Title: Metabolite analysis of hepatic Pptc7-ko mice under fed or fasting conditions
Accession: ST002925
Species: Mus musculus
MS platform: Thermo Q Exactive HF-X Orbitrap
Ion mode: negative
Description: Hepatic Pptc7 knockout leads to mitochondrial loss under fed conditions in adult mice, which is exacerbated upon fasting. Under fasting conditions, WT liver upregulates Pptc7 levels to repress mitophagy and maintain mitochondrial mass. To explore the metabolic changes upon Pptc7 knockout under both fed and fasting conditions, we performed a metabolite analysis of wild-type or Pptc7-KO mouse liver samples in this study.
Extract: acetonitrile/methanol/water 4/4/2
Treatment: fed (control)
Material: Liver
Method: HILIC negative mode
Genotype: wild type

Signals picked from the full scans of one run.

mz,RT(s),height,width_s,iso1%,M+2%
319.228,32,2.0e6,2,-,-
199.170,33,5.2e6,2,-,-
269.212,33,5.1e6,2,-,-
405.229,33,4.6e6,2,-,-
557.457,33,4.6e6,2,-,-
295.228,33,4.0e6,2,-,-
488.238,33,4.0e6,2,-,-
112.690,33,2.8e6,3,-,-
506.294,33,2.7e6,2,-,-
352.159,33,2.4e6,2,-,-
559.472,33,2.3e6,2,-,-
273.691,33,1.5e6,2,-,-
333.007,33,4.8e6,2,-,-
271.228,33,3.8e6,4,-,-
330.138,33,3.0e6,2,-,-
304.158,33,1.8e6,3,-,-
722.507,33,1.3e6,3,-,-
212.005,34,5.2e6,3,-,-
213.963,34,4.9e6,3,-,-
290.143,34,4.1e6,2,-,-
121.029,34,3.8e6,2,-,-
93.033,34,1.6e6,3,-,-
881.518,34,5.3e6,2,-,-
293.177,34,4.7e6,3,-,-
362.164,34,4.6e6,3,-,-
807.503,34,3.7e6,2,-,-
480.279,34,3.2e6,2,-,-
449.216,34,2.8e6,3,-,-
871.536,34,2.3e6,2,-,-
182.045,34,2.3e6,2,-,-
360.185,34,2.2e6,2,-,-
448.217,34,1.7e6,2,-,-
501.322,35,5.1e6,2,-,-
471.312,35,4.4e6,2,-,-
228.160,35,4.0e6,2,-,-
274.202,35,3.8e6,2,-,-
473.327,35,3.6e6,2,-,-
253.144,35,2.8e6,2,-,-
257.176,35,2.7e6,2,-,-
209.154,35,1.9e6,2,-,-
485.200,35,1.8e6,2,-,-
238.144,35,1.8e6,2,-,-
269.176,35,1.7e6,2,-,-
736.490,35,1.6e6,2,-,-
240.160,35,1.4e6,2,-,-
173.118,35,1.4e6,2,-,-
225.149,35,1.3e6,2,-,-
467.227,35,1.2e6,2,-,-
596.288,35,4.3e6,5,-,-
619.289,35,3.4e6,2,32,-
128.034,35,1.3e6,7,-,-
443.183,35,1.2e6,2,-,-
213.113,35,7.6e5,2,-,-
431.228,35,6.2e5,5,-,-
142.050,35,5.9e5,6,-,-
571.289,35,5.3e5,2,-,-
123.901,36,2.0e6,12,-,-
392.186,36,1.8e6,2,-,-
315.174,36,1.7e6,2,-,-
235.973,36,9.4e5,4,-,-
125.899,36,8.9e5,3,-,-
252.127,36,8.5e5,6,-,-
283.118,36,7.1e5,4,-,-
401.240,36,6.4e5,5,-,-
343.176,36,5.7e5,3,-,-
135.044,37,2.6e6,4,12,-
217.003,37,1.7e6,4,-,-
201.025,37,1.6e6,3,-,-
411.127,37,1.6e6,4,17,-
201.918,37,8.1e5,3,-,-
452.237,37,7.0e5,3,-,-
156.990,37,4.6e6,5,-,-
223.020,37,3.4e6,4,-,-
305.023,37,1.4e6,4,-,-
73.028,37,1.3e6,13,-,-
286.951,37,1.0e6,3,-,-
146.907,37,8.9e5,3,-,-
127.000,37,8.5e5,4,-,-
88.039,37,7.0e5,19,-,-
102.019,37,6.5e5,6,-,-
488.238,38,3.4e6,4,29,-
124.001,38,3.1e6,6,-,-
599.262,38,8.4e5,3,-,-
116.971,38,6.7e5,4,-,-
870.526,38,5.9e5,3,-,-
276.992,38,5.9e5,4,-,-
365.267,38,5.4e5,6,-,-
844.511,38,2.0e6,5,54,-
337.236,38,1.8e6,4,-,-
599.320,38,1.5e6,5,-,-
333.111,38,1.2e6,3,-,-
109.028,38,1.2e6,3,-,-
848.542,38,9.3e5,5,58,-
103.976,38,7.4e5,7,-,-
360.130,38,7.3e5,3,-,-
108.995,38,7.3e5,7,-,-
313.931,38,6.4e5,10,-,-
810.530,39,5.2e6,4,50,12
806.498,39,4.5e6,4,50,30
714.508,39,4.4e6,7,40,14
